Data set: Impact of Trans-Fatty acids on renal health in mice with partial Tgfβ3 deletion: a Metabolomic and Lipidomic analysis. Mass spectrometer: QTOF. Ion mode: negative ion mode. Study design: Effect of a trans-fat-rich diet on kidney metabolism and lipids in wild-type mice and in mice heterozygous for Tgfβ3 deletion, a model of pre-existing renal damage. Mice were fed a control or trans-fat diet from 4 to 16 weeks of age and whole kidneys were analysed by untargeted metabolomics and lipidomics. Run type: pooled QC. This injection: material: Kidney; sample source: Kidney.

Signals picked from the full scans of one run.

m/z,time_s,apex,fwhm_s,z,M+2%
793.552,1189,1.5e4,10,1,16
783.523,1189,6.6e3,10,1,48
458.002,1216,7.9e3,288,-,-
254.936,1216,4.0e3,287,-,-
220.976,1231,4.7e3,477,-,-
100.933,1271,2.2e4,807,-,-
235.942,1280,7.1e3,231,-,-
173.871,1321,5.5e3,707,-,-
235.929,1337,1.1e4,10,-,-
217.861,1338,7.7e3,695,-,-
194.989,1348,4.0e3,100,-,-
307.856,1353,1.1e4,706,-,-
381.982,1362,5.4e3,170,-,-
544.966,1363,8.6e3,121,-,-
430.973,1365,4.8e4,113,1,-
330.980,1366,6.3e4,120,1,-
380.977,1366,5.7e4,117,-,-
280.983,1366,5.3e4,126,-,-
530.967,1366,3.6e4,112,1,-
630.960,1366,2.1e4,127,1,-
494.969,1366,5.7e3,103,-,-
580.964,1367,2.9e4,111,1,-
480.970,1368,4.2e4,114,1,-
694.956,1368,2.0e4,124,-,-
594.963,1368,1.4e4,105,1,-
230.986,1369,4.8e4,144,-,-
644.959,1369,1.8e4,104,1,-
156.996,1377,6.6e3,176,-,-
744.952,1381,1.8e4,265,1,-
145.931,1538,2.4e4,792,-,-
100.953,1542,4.3e3,168,-,-
204.981,1585,5.2e3,711,-,-
91.912,1589,1.3e4,493,-,-
192.992,1608,7.8e3,994,-,-
93.909,1614,5.0e3,490,-,-
125.873,1615,1.9e4,487,-,-
127.870,1615,1.3e4,484,-,-
249.978,1618,6.8e3,770,-,-
135.902,1620,5.3e3,651,-,-
128.877,1632,4.9e3,702,-,-
126.881,1635,6.0e3,701,-,-
129.880,1652,4.9e3,684,-,-
174.878,1685,4.1e3,700,-,-
420.842,1736,5.5e3,723,-,-
338.984,1774,5.5e3,302,-,-
384.983,1797,5.6e3,299,-,-
180.901,1806,4.0e3,699,-,-
117.000,1815,4.8e3,759,-,-
458.001,1832,5.3e3,293,-,-
262.859,1859,4.8e3,707,-,-
373.953,1864,8.0e3,276,1,-
383.982,1865,2.0e4,299,-,-
218.869,1873,5.1e3,700,-,-
136.984,1881,6.8e3,292,-,-
338.873,1887,8.8e3,711,-,-
180.974,1895,8.9e3,429,-,-
92.920,1900,6.4e3,717,-,-
352.855,1907,1.1e4,709,-,-
235.927,1927,1.4e4,769,-,-
394.893,1929,6.7e3,160,-,-
248.961,1930,5.2e3,56,-,-
326.903,1931,5.9e3,134,-,-
967.002,1937,1.7e4,1210,-,-
396.892,1942,4.6e3,31,-,-
966.001,1943,8.9e4,1211,-,-
192.929,1947,6.6e3,32,-,-
104.929,1948,1.1e4,29,1,12
161.894,1949,4.2e3,92,-,-
102.934,1950,2.5e4,30,-,-
340.857,1950,6.1e3,24,1,59
338.863,1955,6.8e3,23,-,-
258.916,1957,4.7e3,601,-,-
121.030,1961,1.8e4,8,1,-
292.983,1961,8.0e3,62,-,-
347.093,1961,7.8e3,8,-,-
342.980,1961,7.3e3,48,-,-
242.986,1961,6.9e3,63,-,-
93.035,1961,6.4e3,8,-,-
92.027,1961,5.1e3,8,-,-
317.082,1961,4.0e3,9,-,-
186.934,1961,3.9e3,93,-,-
289.087,1962,1.6e4,9,1,-
336.859,1962,8.1e3,15,-,-
392.976,1962,5.9e3,55,1,-
197.061,1962,5.5e3,8,-,-
442.973,1962,4.5e3,63,-,-
320.886,1963,2.1e4,10,-,-
304.913,1963,1.9e4,5,-,-
213.056,1963,1.8e4,8,1,26
288.937,1963,8.6e3,5,-,-
174.956,1964,7.4e4,7,1,-
130.966,1964,3.9e4,6,-,-
242.943,1964,6.0e3,13,-,-
409.108,1964,5.7e3,9,-,-
136.984,1964,5.7e3,12,-,-
142.993,1965,3.9e3,42,-,-
338.871,1967,5.5e3,10,-,-
217.861,1967,4.1e3,14,-,-
96.960,1968,6.5e3,13,-,-
383.982,1968,6.2e3,8,1,21
307.856,1968,6.1e3,15,1,-
352.854,1968,6.0e3,14,1,-
126.881,1968,5.8e3,11,-,-
128.878,1968,4.0e3,12,-,-
125.873,1969,1.4e4,10,-,-
99.926,1969,4.8e3,16,-,-
844.945,1970,1.2e4,72,-,-
127.870,1970,8.1e3,11,-,-
112.986,1971,1.7e4,808,-,-
494.969,1973,5.1e3,44,-,-
396.893,1979,4.2e3,33,-,-
328.903,1980,4.3e3,34,-,-
148.918,1980,3.9e3,35,-,-
340.858,1981,5.8e3,40,-,-
342.854,1983,4.0e3,32,-,-
192.929,1985,7.4e3,37,-,-
1033.990,1986,3.4e5,777,1,-
102.934,1987,2.7e4,38,-,-
104.929,1987,1.1e4,39,-,-
162.893,1996,1.1e4,90,-,-
156.895,1998,6.6e3,101,-,-
158.893,1998,4.5e3,103,-,-
1035.992,2001,9.7e3,775,-,-
142.944,2003,5.6e3,62,-,-
143.898,2005,6.9e3,38,-,-
201.941,2005,5.6e3,38,-,-
164.895,2005,4.8e3,43,-,-
190.929,2006,4.4e4,577,-,-
146.898,2006,8.3e3,39,-,-
160.893,2006,7.1e3,97,-,-
338.862,2006,7.0e3,34,-,-
159.894,2006,6.3e3,99,-,-
189.932,2006,5.8e3,40,-,-
202.939,2006,5.5e3,40,-,-
207.968,2006,5.3e3,76,-,-
145.896,2006,4.8e3,39,-,-
159.982,2006,4.7e3,606,-,-
198.941,2006,4.4e3,41,-,-
176.909,2006,4.3e3,36,-,-
231.931,2006,4.0e3,28,1,-
204.940,2007,7.3e3,39,-,-
140.900,2007,6.4e3,31,-,-
144.897,2007,6.4e3,40,-,-
142.896,2007,4.8e3,40,-,-
335.862,2007,4.8e3,13,-,-
187.942,2007,3.9e3,22,-,-
102.949,2008,6.5e4,44,1,-
146.938,2008,6.1e4,549,1,-
221.947,2008,2.3e4,697,1,-
158.979,2008,1.5e4,13,-,-
144.943,2008,4.3e3,22,-,-
320.887,2009,3.4e4,7,1,27
304.913,2009,2.6e4,7,-,-
114.989,2009,1.2e4,16,1,15
288.936,2009,1.1e4,7,1,26
319.890,2009,6.7e3,8,-,-
100.953,2009,5.1e3,16,-,-
324.882,2009,4.7e3,35,-,-
174.956,2010,8.1e4,8,1,6
130.966,2010,4.2e4,8,-,-
58.959,2010,1.8e4,16,-,-
336.860,2010,1.1e4,11,-,-
132.868,2010,1.1e4,14,-,-
894.942,2010,1.0e4,62,1,-
944.939,2010,9.2e3,663,-,-
466.822,2010,5.2e3,8,1,66
830.947,2010,5.0e3,66,-,-
131.952,2010,4.5e3,595,-,-
136.863,2010,4.2e3,15,-,-
450.844,2010,4.0e3,7,-,-
101.941,2011,2.8e4,836,-,-
91.912,2011,2.0e4,15,-,-
134.865,2011,1.2e4,15,-,-
88.970,2011,9.0e3,747,-,-
160.990,2011,5.8e3,834,-,-
94.917,2011,4.4e3,16,-,-
177.957,2011,4.1e3,694,-,-
307.856,2012,1.6e4,7,1,13
217.861,2012,1.3e4,32,-,-
92.920,2012,1.3e4,15,-,-
136.910,2012,1.2e4,14,-,-
338.874,2012,1.1e4,29,1,-
132.959,2012,9.1e3,762,-,-
129.881,2012,7.7e3,31,-,-
93.910,2012,7.3e3,15,-,-
135.903,2012,7.0e3,14,-,-
110.982,2012,6.8e3,7,-,-
437.814,2012,6.7e3,6,-,-
90.905,2012,5.7e3,15,-,-
263.866,2012,4.7e3,7,-,-
453.787,2012,4.0e3,6,-,-
173.871,2013,9.8e3,37,-,-
180.900,2013,8.0e3,14,-,-
278.987,2013,7.2e3,6,-,-
228.991,2013,7.2e3,7,-,-
780.950,2013,6.3e3,72,-,-
328.982,2013,4.3e3,6,-,-
230.986,2014,9.5e4,7,1,-
280.984,2014,7.9e4,7,1,-
330.980,2014,6.8e4,7,1,-
380.977,2014,5.3e4,8,1,-
130.993,2014,5.0e4,6,1,-
180.989,2014,4.9e4,7,1,-
430.974,2014,4.5e4,9,1,-
480.970,2014,3.8e4,56,1,-
530.967,2014,3.5e4,56,1,-
265.148,2014,1.5e4,18,1,-
594.963,2014,1.2e4,56,-,-
98.955,2014,1.1e4,15,-,-
544.966,2014,8.1e3,57,-,-
125.873,2015,1.2e5,5,-,-
127.870,2015,8.2e4,5,-,-
160.842,2015,5.5e4,4,-,-
162.839,2015,4.8e4,4,1,31
325.185,2015,3.5e4,15,1,5
580.964,2015,2.8e4,56,1,-
630.960,2015,2.4e4,56,1,-
694.956,2015,2.2e4,55,1,-
680.957,2015,1.8e4,12,1,-
644.959,2015,1.8e4,56,1,-
126.881,2015,1.7e4,10,-,-
311.169,2015,1.5e4,13,1,-
156.996,2015,1.4e4,8,-,-
129.868,2015,1.4e4,5,-,-
141.868,2015,1.3e4,5,-,-
128.878,2015,1.2e4,10,-,-
122.894,2015,9.0e3,6,-,-
143.865,2015,8.9e3,5,-,-
215.886,2015,8.6e3,5,-,-
123.878,2015,7.9e3,6,-,-
363.925,2015,7.4e3,5,1,80
200.863,2015,7.2e3,5,-,-
293.180,2015,6.6e3,15,1,-
309.175,2015,6.1e3,16,-,-
144.871,2015,5.5e3,6,-,-
238.858,2015,5.4e3,5,-,-
744.954,2016,2.2e4,13,1,-
794.949,2016,1.6e4,62,-,-
181.926,2016,1.3e4,8,-,-
289.906,2016,1.2e4,5,1,65
730.954,2016,1.0e4,63,1,-
339.201,2016,8.7e3,10,1,-
180.917,2016,7.8e3,8,-,-
99.926,2016,6.6e3,44,-,-
225.916,2016,6.4e3,11,-,-
216.894,2016,5.6e3,5,-,-
202.860,2016,5.0e3,5,-,-
233.861,2016,4.4e3,5,-,-
183.923,2016,4.3e3,8,-,-
170.871,2016,4.1e3,11,-,-
373.954,2017,1.7e4,9,1,42
299.935,2017,8.2e3,10,1,43
254.937,2017,7.4e3,12,-,-
328.956,2017,6.5e3,10,1,-
116.929,2017,5.3e3,61,-,-
297.153,2020,4.2e3,19,-,-
130.889,2020,4.0e3,75,-,-
352.856,2022,1.5e4,76,1,-
218.869,2022,7.7e3,69,-,-
166.995,2023,4.3e3,85,-,-
192.993,2026,9.3e3,90,-,-
110.984,2028,1.2e4,173,-,-
108.989,2028,5.5e3,144,-,-
136.984,2029,4.1e4,140,-,-
180.974,2029,4.1e4,168,-,-
92.994,2031,1.6e4,126,-,-
154.975,2031,1.1e4,236,-,-
147.965,2031,8.9e3,109,-,-
174.878,2031,5.4e3,77,-,-
236.952,2033,4.2e3,84,-,-
235.944,2034,1.4e4,141,-,-
191.955,2035,6.5e3,110,1,-
262.859,2036,6.1e3,87,-,-
480.970,2054,5.3e3,38,1,-
281.968,2063,4.0e3,140,-,-
530.967,2070,4.8e3,38,-,-
248.081,2073,3.9e3,47,-,-
213.056,2393,5.4e3,8,1,-
121.029,2394,4.4e3,8,-,-
